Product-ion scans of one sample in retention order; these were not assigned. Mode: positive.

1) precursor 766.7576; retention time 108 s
[
peak 122.9245 / 72
peak 174.9378 / 4
peak 190.9115 / 27
peak 206.8852 / 9
peak 242.9250 / 26
peak 258.8989 / 100
peak 274.8727 / 60
peak 326.8853 / 6
peak 342.8589 / 6
peak 394.8739 / 13
peak 410.8460 / 9
]

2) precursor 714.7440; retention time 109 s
[
peak 122.9245 / 100
peak 190.9116 / 38
peak 206.8854 / 30
peak 242.9248 / 6
peak 258.8988 / 61
peak 274.8727 / 85
peak 290.8461 / 7
peak 326.8862 / 3
peak 342.8596 / 6
peak 410.8456 / 6
]

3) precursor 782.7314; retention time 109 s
[
peak 106.9508 / 3
peak 122.9245 / 95
peak 190.9116 / 38
peak 206.8854 / 26
peak 242.9251 / 12
peak 258.8712 / 3
peak 258.8989 / 90
peak 274.8728 / 100
peak 274.9032 / 5
peak 290.8470 / 9
peak 326.8860 / 6
peak 342.8589 / 16
peak 394.8741 / 9
peak 410.8468 / 15
peak 426.8201 / 5
peak 478.8328 / 4
peak 745.6505 / 6
]

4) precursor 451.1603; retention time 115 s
[
peak 104.1071 / 7
peak 136.0616 / 19
peak 184.0636 / 100
peak 268.1036 / 17
]

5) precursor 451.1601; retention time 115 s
[
peak 82.8729 / 3
peak 104.1073 / 9
peak 136.0615 / 19
peak 184.0635 / 100
peak 209.1057 / 4
peak 229.8957 / 4
peak 238.1541 / 5
peak 268.1046 / 24
peak 332.0394 / 4
]

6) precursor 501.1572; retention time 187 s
[
peak 109.0291 / 4
peak 137.0593 / 12
peak 138.0628 / 6
peak 177.0541 / 8
peak 188.9554 / 3
peak 273.1104 / 4
peak 274.1142 / 10
peak 308.0232 / 3
peak 459.3762 / 3
peak 501.1571 / 100
]

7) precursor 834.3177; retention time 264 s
[
peak 147.0439 / 9
peak 153.0538 / 8
peak 154.0103 / 7
peak 175.0389 / 11
peak 177.0535 / 11
peak 179.0702 / 7
peak 205.0498 / 13
peak 207.0645 / 100
peak 209.0804 / 8
peak 210.0885 / 13
peak 223.0575 / 10
peak 317.1028 / 10
peak 406.1370 / 9
peak 620.0488 / 8
peak 670.2036 / 8
peak 722.5506 / 9
peak 745.5959 / 11
peak 745.7046 / 8
]

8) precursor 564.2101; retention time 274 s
[
peak 50.0432 / 4
peak 88.0720 / 4
peak 165.0544 / 8
peak 176.1142 / 5
peak 182.0808 / 11
peak 221.0805 / 100
peak 352.0901 / 5
peak 365.1246 / 7
peak 435.8202 / 5
]

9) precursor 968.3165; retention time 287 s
[
peak 177.0549 / 4
peak 191.0699 / 57
peak 205.0498 / 9
peak 207.0651 / 15
peak 209.0799 / 3
peak 331.0802 / 100
peak 367.1013 / 10
peak 385.1266 / 5
peak 391.7019 / 4
peak 394.1356 / 4
peak 481.1066 / 4
peak 507.1269 / 9
peak 535.1221 / 31
peak 549.3232 / 3
peak 559.7604 / 4
peak 697.1734 / 14
peak 774.8080 / 4
peak 877.2523 / 7
]

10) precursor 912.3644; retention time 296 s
[
peak 93.0338 / 5
peak 121.0648 / 3
peak 149.0595 / 15
peak 153.0906 / 7
peak 177.0544 / 20
peak 181.0855 / 16
peak 207.0648 / 4
peak 209.0804 / 100
]

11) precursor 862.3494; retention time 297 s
[
peak 176.0828 / 12
peak 181.0855 / 18
peak 205.0855 / 21
peak 207.0653 / 60
peak 207.1011 / 100
peak 209.0807 / 22
peak 210.0876 / 18
peak 221.0805 / 14
peak 223.0599 / 14
peak 223.0958 / 7
peak 261.0748 / 10
peak 339.1231 / 7
peak 345.1309 / 9
peak 351.1227 / 30
peak 367.1134 / 8
peak 383.1494 / 23
peak 397.1266 / 16
peak 559.1788 / 27
]

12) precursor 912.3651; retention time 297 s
[
peak 128.0686 / 4
peak 132.1507 / 5
peak 133.0589 / 4
peak 139.8638 / 4
peak 149.0594 / 12
peak 177.0547 / 21
peak 181.0861 / 16
peak 205.0502 / 5
peak 209.0806 / 100
peak 388.3622 / 5
peak 446.4975 / 5
peak 463.8758 / 5
]

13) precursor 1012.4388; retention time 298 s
[
peak 125.0600 / 8
peak 143.0700 / 12
peak 167.0701 / 3
peak 173.0966 / 4
peak 187.1124 / 7
peak 191.1060 / 4
peak 205.1222 / 8
peak 215.1063 / 12
peak 233.1170 / 14
peak 249.1116 / 100
peak 251.1283 / 7
peak 267.1221 / 6
peak 385.1644 / 3
peak 413.1819 / 7
peak 499.2335 / 5
]

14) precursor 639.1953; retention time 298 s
[
peak 221.0802 / 47
peak 239.0886 / 4
peak 257.0804 / 41
peak 331.0805 / 100
peak 363.1004 / 4
peak 457.8156 / 4
]

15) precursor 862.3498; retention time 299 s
[
peak 175.0386 / 6
peak 176.0831 / 15
peak 177.0540 / 5
peak 181.0850 / 19
peak 205.0859 / 24
peak 207.0649 / 45
peak 207.1009 / 100
peak 209.0802 / 17
peak 210.0879 / 17
peak 223.0593 / 11
peak 261.0744 / 6
peak 339.1228 / 8
peak 351.1214 / 25
peak 367.1052 / 10
peak 383.1486 / 24
peak 397.1246 / 19
peak 559.1782 / 32
peak 592.2128 / 6
]

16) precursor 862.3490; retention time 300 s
[
peak 176.0834 / 16
peak 181.0859 / 18
peak 205.0501 / 7
peak 205.0849 / 26
peak 207.0650 / 48
peak 207.1011 / 100
peak 209.0811 / 16
peak 210.0881 / 19
peak 223.0598 / 12
peak 223.0955 / 8
peak 261.0760 / 10
peak 345.1320 / 8
peak 351.1213 / 31
peak 352.1290 / 6
peak 367.1080 / 7
peak 383.1488 / 26
peak 397.1268 / 20
peak 559.1815 / 22
]

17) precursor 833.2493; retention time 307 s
[
peak 299.0540 / 7
peak 312.0619 / 4
peak 329.0641 / 14
peak 330.0727 / 10
peak 331.0801 / 11
peak 525.1381 / 100
]

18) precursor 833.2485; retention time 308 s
[
peak 85.0285 / 3
peak 151.0389 / 4
peak 299.0551 / 5
peak 312.0616 / 6
peak 329.0640 / 14
peak 330.0731 / 8
peak 331.0806 / 11
peak 525.1376 / 100
]

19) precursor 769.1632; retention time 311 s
[
peak 167.0702 / 15
peak 175.0395 / 4
peak 206.1504 / 3
peak 207.0649 / 28
peak 221.0800 / 6
peak 258.2920 / 4
peak 331.0804 / 100
peak 337.6627 / 6
peak 351.1104 / 5
peak 383.1468 / 4
peak 405.1319 / 4
peak 407.1480 / 6
peak 527.1547 / 22
peak 553.4088 / 3
peak 745.6401 / 5
]

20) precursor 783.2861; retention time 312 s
[
peak 59.8913 / 3
peak 81.9724 / 3
peak 108.9609 / 4
peak 166.9142 / 4
peak 167.0694 / 26
peak 181.0853 / 4
peak 221.0802 / 100
peak 231.1012 / 12
peak 337.6567 / 13
peak 337.7068 / 4
peak 365.1225 / 6
peak 383.1462 / 12
peak 385.1657 / 5
peak 438.7938 / 4
peak 440.8592 / 4
peak 745.6664 / 6
]

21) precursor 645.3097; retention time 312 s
[
peak 195.0983 / 9
peak 341.8492 / 5
peak 397.2549 / 17
peak 399.1960 / 6
peak 429.2080 / 26
peak 473.2008 / 24
peak 601.3176 / 40
peak 645.3064 / 100
]

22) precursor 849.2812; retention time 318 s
[
peak 167.0699 / 51
peak 211.0964 / 8
peak 331.0802 / 100
peak 541.1688 / 53
]

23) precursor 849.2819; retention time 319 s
[
peak 167.0700 / 53
peak 211.0961 / 6
peak 331.0804 / 100
peak 541.1696 / 59
]

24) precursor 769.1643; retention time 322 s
[
peak 62.9928 / 4
peak 114.8593 / 3
peak 207.0650 / 6
peak 221.0804 / 12
peak 331.0804 / 100
peak 527.1577 / 17
peak 593.2036 / 4
]

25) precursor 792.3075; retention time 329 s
[
peak 130.0076 / 7
peak 154.9286 / 6
peak 176.0837 / 8
peak 207.1013 / 37
peak 221.0804 / 100
peak 337.6550 / 15
peak 337.6943 / 14
peak 383.1375 / 9
peak 621.5291 / 8
peak 635.7294 / 7
peak 745.7031 / 13
peak 745.8252 / 9
]

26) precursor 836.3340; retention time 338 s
[
peak 167.0701 / 18
peak 193.0855 / 4
peak 205.0848 / 4
peak 217.0855 / 5
peak 221.0804 / 100
peak 221.1023 / 6
peak 231.1001 / 4
peak 339.1201 / 5
peak 365.1239 / 4
peak 371.1496 / 6
peak 383.1479 / 39
peak 385.1662 / 4
peak 399.1226 / 3
peak 401.1575 / 8
peak 438.9974 / 3
]

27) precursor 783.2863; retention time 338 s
[
peak 167.0697 / 52
peak 181.0858 / 6
peak 207.0650 / 7
peak 221.0803 / 100
peak 231.1009 / 16
peak 233.0800 / 12
peak 269.0797 / 5
peak 337.6578 / 5
peak 337.6940 / 10
peak 353.1385 / 4
peak 383.1475 / 12
peak 385.1620 / 15
peak 395.1468 / 6
peak 421.1654 / 14
peak 437.1591 / 6
peak 507.5049 / 5
peak 515.9076 / 6
peak 745.6493 / 7
]

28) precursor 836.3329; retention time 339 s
[
peak 167.0701 / 17
peak 217.0863 / 4
peak 219.1024 / 4
peak 221.0803 / 100
peak 231.1014 / 5
peak 371.1487 / 5
peak 383.1472 / 30
peak 385.1622 / 7
peak 401.1594 / 8
peak 541.1555 / 3
]

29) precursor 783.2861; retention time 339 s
[
peak 72.9720 / 4
peak 106.9454 / 4
peak 127.1078 / 5
peak 167.0700 / 42
peak 195.0655 / 8
peak 207.0647 / 7
peak 217.0851 / 6
peak 221.0804 / 100
peak 231.1011 / 15
peak 233.0795 / 10
peak 365.1226 / 7
peak 383.1440 / 7
peak 385.1635 / 27
peak 421.1618 / 11
peak 746.9358 / 7
]

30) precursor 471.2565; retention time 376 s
[
peak 55.9895 / 2
peak 56.9670 / 3
peak 98.0838 / 2
peak 185.0420 / 4
peak 203.0522 / 4
peak 264.0184 / 3
peak 309.2029 / 56
peak 337.8079 / 11
peak 390.8045 / 3
peak 419.3615 / 3
peak 463.2460 / 4
peak 471.2556 / 100
]

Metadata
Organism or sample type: Phoenix dactylifera
MS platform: Orbitrap Fusion
Setting: botanical garden, adult live plants
Material: stem
Project: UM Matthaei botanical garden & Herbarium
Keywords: Plant peptides
